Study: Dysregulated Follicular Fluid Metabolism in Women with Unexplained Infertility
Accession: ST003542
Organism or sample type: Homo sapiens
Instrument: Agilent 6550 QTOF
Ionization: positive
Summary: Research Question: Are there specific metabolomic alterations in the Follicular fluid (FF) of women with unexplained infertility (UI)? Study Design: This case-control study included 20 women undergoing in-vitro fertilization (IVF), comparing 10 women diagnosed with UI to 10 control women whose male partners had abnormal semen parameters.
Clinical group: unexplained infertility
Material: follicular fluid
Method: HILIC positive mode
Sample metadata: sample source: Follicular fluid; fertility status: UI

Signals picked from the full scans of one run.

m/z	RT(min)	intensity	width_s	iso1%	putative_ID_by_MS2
663.4502	0.99	2.3e6	10	45
872.7657	0.99	1.1e6	15	54
494.5632	0.99	7.4e5	10	34
522.5943	0.99	5.4e5	10	39
898.7804	0.99	4.6e5	12	56	C57H104NO6+
896.7647	0.99	3.2e5	10	58
466.5317	0.99	2.7e5	10	31
607.3874	0.99	2.3e5	10	35
870.7494	0.99	2.3e5	10	55
575.4994	0.99	2.2e5	17	-
846.7493	0.99	2.2e5	10	51
372.2409	0.99	1.7e5	12	-
599.4990	0.99	1.2e5	12	-
844.7329	0.99	9.3e4	10	51
894.7468	0.99	7.5e4	10	-
368.4223	0.99	5.4e4	13	23
922.7777	0.99	5.4e4	10	60
820.7321	0.99	5.3e4	10	45
551.3255	0.99	5.1e4	15	-
924.7926	0.99	4.8e4	15	-
818.7165	0.99	3.6e4	10	-
893.6933	0.99	3.3e4	27	-
879.7344	0.99	3.1e4	15	-
877.7200	0.99	2.9e4	10	-
304.2974	0.99	2.8e4	13	-
920.7618	0.99	2.6e4	10	63
822.7460	0.99	2.3e4	17	42
369.3481	0.99	1.9e4	17	26
495.2618	0.99	1.9e4	10	-
919.7073	0.99	1.3e4	27	72
874.7806	1.03	1.1e6	17	52	C55H100O6 [M+NH4]+
900.7951	1.03	3.2e5	17	49
848.7642	1.03	2.1e5	17	47
601.5147	1.03	1.8e5	17	-
898.6034	1.03	6.3e4	10	47
430.2411	1.03	5.9e4	12	-
344.2101	1.03	5.7e4	10	24
260.2349	1.03	3.0e4	7	-
942.6285	1.03	3.0e4	10	-
410.2169	1.03	2.8e4	10	22
